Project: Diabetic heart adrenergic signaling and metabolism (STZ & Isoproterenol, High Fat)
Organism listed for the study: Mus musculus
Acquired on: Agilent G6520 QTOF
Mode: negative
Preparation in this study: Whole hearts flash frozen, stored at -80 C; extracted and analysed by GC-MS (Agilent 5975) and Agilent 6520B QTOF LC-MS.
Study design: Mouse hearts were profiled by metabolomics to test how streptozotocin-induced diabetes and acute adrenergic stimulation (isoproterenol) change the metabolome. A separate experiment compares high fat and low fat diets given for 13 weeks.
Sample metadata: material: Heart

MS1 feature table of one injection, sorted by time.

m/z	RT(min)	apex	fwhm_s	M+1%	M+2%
479.972	24.81	1.5e3	12	-	-
424.008	24.81	8.5e2	12	-	-
485.984	24.83	1.2e3	14	-	-
489.275	24.83	1.0e3	22	-	-
372.971	24.83	9.2e2	44	-	-
362.051	24.83	8.2e2	7	-	-
545.990	24.86	1.1e3	11	-	-
275.221	24.86	1.0e3	36	-	-
501.976	24.86	9.0e2	15	-	-
518.851	24.88	1.2e3	62	-	-
476.841	24.89	1.2e3	31	-	-
436.971	24.89	8.6e2	23	38	-
711.941	24.89	7.7e2	104	-	-
543.961	24.89	7.4e2	25	-	-
434.041	24.91	1.1e3	13	-	-
473.033	24.91	8.8e2	13	-	-
332.912	24.91	8.1e2	15	-	-
533.815	24.91	7.9e2	26	-	-
455.836	24.91	7.6e2	29	-	-
638.782	24.91	7.5e2	22	-	-
868.050	24.91	7.0e2	15	-	-
458.833	24.91	6.9e2	28	-	-
511.515	24.93	9.3e2	10	40	-
415.545	24.93	8.4e2	13	-	-
407.551	24.94	1.1e3	12	-	-
414.866	24.94	8.1e2	23	-	-
502.516	24.94	7.4e2	10	-	-
514.949	24.96	1.4e3	16	42	-
578.817	24.96	1.2e3	22	54	40
453.539	24.96	1.0e3	10	-	-
850.079	24.96	8.0e2	12	52	-
408.022	24.96	7.8e2	17	-	-
197.961	24.96	7.8e2	7	-	-
340.983	24.96	7.7e2	28	-	-
910.041	24.96	7.3e2	9	-	-
382.553	24.98	1.3e3	17	45	-
853.082	24.98	1.1e3	11	43	-
473.847	24.98	1.1e3	27	-	-
336.029	24.98	9.6e2	12	-	-
673.064	24.98	9.1e2	12	-	-
399.097	24.98	8.6e2	6	-	-
393.540	24.98	7.2e2	11	-	-
728.152	24.99	1.6e3	17	31	-
233.044	24.99	9.8e2	6	-	-
195.909	24.99	9.6e2	17	-	-
430.837	24.99	9.2e2	29	-	-
890.061	24.99	9.1e2	9	43	-
264.008	25.01	1.6e3	16	-	-
475.842	25.01	1.6e3	28	-	-
116.930	25.01	1.2e3	12	-	-
594.778	25.01	1.1e3	24	-	-
457.834	25.01	7.9e2	21	-	-
265.009	25.04	1.0e3	22	-	-
290.901	25.06	8.3e2	19	-	-
177.041	25.06	7.4e2	15	-	-
276.933	25.09	1.1e3	21	-	-
1122.019	25.09	8.4e2	444	-	-
379.911	25.09	7.2e2	9	-	-
316.881	25.12	7.8e2	7	-	-
134.973	25.14	6.9e2	47	-	-
191.020	25.16	1.1e3	25	-	-
289.913	25.16	9.8e2	5	-	-
254.959	25.16	9.5e2	10	-	-
332.919	25.16	8.9e2	7	-	-
744.082	25.17	8.5e2	14	-	-
176.927	25.19	9.4e2	7	-	-
1040.043	25.19	8.1e2	11	-	-
1010.006	25.19	7.2e2	107	-	-
366.890	25.22	1.6e3	23	-	-
441.875	25.22	7.4e2	53	-	-
543.962	25.24	7.4e2	40	-	-
275.223	25.26	7.3e2	10	-	-
192.071	25.26	6.8e2	44	-	-
294.891	25.29	1.4e3	170	-	-
766.102	25.29	1.1e3	25	-	-
235.925	25.29	7.8e2	23	-	-
253.019	25.29	7.3e2	13	-	-
318.888	25.31	1.4e3	164	-	-
138.939	25.31	1.1e3	37	-	-
358.880	25.31	8.8e2	8	-	-
134.896	25.31	7.8e2	39	-	-
506.993	25.36	1.0e3	29	-	-
254.960	25.36	8.7e2	12	-	-
365.892	25.37	9.5e2	35	-	-
316.884	25.39	8.9e2	14	-	-
463.266	25.39	8.2e2	6	-	-
276.934	25.41	8.7e2	7	-	-
174.062	25.42	1.1e3	9	-	-
380.905	25.44	1.1e3	61	-	-
191.023	25.44	7.8e2	37	-	-
691.972	25.46	7.1e2	7	-	-
461.276	25.51	1.2e3	11	-	-
428.839	25.51	7.1e2	63	-	-
283.264	25.52	7.9e2	52	-	-
372.973	25.52	7.7e2	24	-	-
436.969	25.52	7.4e2	12	-	-
318.150	25.52	7.1e2	22	-	-
233.047	25.54	1.4e3	16	-	-
788.052	25.56	1.2e3	13	-	-
264.008	25.56	8.4e2	30	-	-
255.233	25.56	7.9e2	70	-	-
265.011	25.56	7.6e2	17	-	-
536.808	25.56	7.4e2	54	-	-
195.910	25.57	8.1e2	20	-	-
461.271	25.59	1.3e3	13	-	-
176.924	25.59	1.2e3	10	-	-
254.959	25.59	8.6e2	22	-	-
316.888	25.59	8.5e2	20	-	-
782.034	25.59	7.0e2	13	-	-
578.817	25.61	1.0e3	32	-	-
449.291	25.61	8.8e2	33	-	-
275.220	25.61	7.4e2	20	-	-
216.918	25.61	7.2e2	42	-	-
184.987	25.62	1.3e3	8	-	-
134.049	25.62	8.4e2	11	-	-
273.884	25.64	1.1e3	55	-	-
173.077	25.64	7.6e2	171	-	-
442.866	25.70	8.0e2	8	-	-
426.024	25.72	1.3e3	36	-	-
290.904	25.72	9.5e2	31	-	-
173.076	25.75	7.0e2	28	-	-
503.279	25.77	9.2e2	37	-	-
276.933	25.79	1.1e3	33	-	-
313.911	25.80	9.7e2	21	-	-
197.957	25.80	8.0e2	6	-	-
461.274	25.84	1.2e3	15	-	-
215.917	25.84	8.0e2	13	-	-
116.930	25.84	7.7e2	6	-	-
138.940	25.85	1.0e3	64	-	-
442.871	25.85	9.0e2	84	-	-
247.047	25.87	1.3e3	71	-	-
500.840	25.87	1.0e3	100	-	-
439.878	25.89	1.1e3	83	-	-
358.882	25.89	1.0e3	77	-	-
260.921	25.90	1.5e3	168	-	-
1122.020	25.92	8.0e2	50	-	-
316.889	25.95	7.3e2	7	-	-
352.861	25.97	1.6e3	22	-	-
489.275	25.97	1.1e3	7	-	-
313.908	26.00	8.9e2	12	-	-
176.981	26.04	8.0e2	16	-	-
318.887	26.07	1.5e3	39	-	-
230.916	26.07	1.2e3	8	-	-
518.850	26.07	1.2e3	60	47	-
176.924	26.07	9.6e2	25	-	-
441.873	26.07	7.9e2	36	-	-
141.017	26.07	7.1e2	38	-	-
137.937	26.10	8.3e2	36	-	-
412.826	26.12	9.9e2	19	-	-
423.275	26.12	7.9e2	61	-	-
503.277	26.12	7.6e2	20	-	-
233.045	26.14	1.5e3	38	-	-
254.962	26.14	8.3e2	19	-	-
173.078	26.14	7.1e2	38	-	-
316.884	26.15	9.4e2	21	-	-
197.957	26.15	7.8e2	13	-	-
211.929	26.15	7.2e2	7	-	-
313.912	26.17	1.1e3	4	-	-
276.931	26.17	9.8e2	8	-	-
197.960	26.17	8.3e2	16	-	-
215.917	26.17	6.8e2	4	-	-
268.904	26.19	1.1e3	16	-	-
500.842	26.19	8.8e2	21	-	-
380.906	26.22	1.2e3	24	-	-
332.913	26.22	9.2e2	67	-	-
273.884	26.25	7.2e2	19	-	-
423.280	26.27	7.7e2	7	-	-
313.910	26.28	9.6e2	27	-	-
365.890	26.28	9.1e2	17	-	-
416.273	26.28	8.7e2	17	-	-
435.282	26.30	8.0e2	22	-	-
294.892	26.32	1.4e3	46	-	-
275.108	26.32	1.2e3	31	-	-
356.996	26.32	7.1e2	77	-	-
235.927	26.35	7.1e2	37	-	-
297.822	26.35	6.9e2	18	-	-
477.270	26.37	8.4e2	31	-	-
290.905	26.38	1.1e3	31	-	-
176.919	26.38	8.0e2	15	-	-
216.916	26.40	7.4e2	44	-	-
318.888	26.42	1.2e3	18	-	-
361.191	26.42	1.2e3	13	-	-
671.335	26.42	1.0e3	6	-	-
575.303	26.42	8.1e2	5	-	-
462.266	26.45	1.4e3	12	-	-
502.270	26.45	1.4e3	10	-	-
474.269	26.45	1.2e3	8	-	-
472.251	26.45	1.2e3	13	-	-
543.287	26.45	1.1e3	10	-	-
430.245	26.45	1.0e3	33	-	-
380.910	26.45	9.2e2	5	-	-
653.360	26.45	9.0e2	4	-	-
445.246	26.45	8.5e2	7	-	-
527.277	26.47	1.4e3	14	-	-
593.327	26.47	1.2e3	14	-	-
491.267	26.47	1.2e3	8	-	-
500.263	26.47	1.0e3	9	-	-
499.286	26.47	1.0e3	6	-	-
476.297	26.47	1.0e3	8	-	-
545.286	26.47	9.2e2	9	-	-
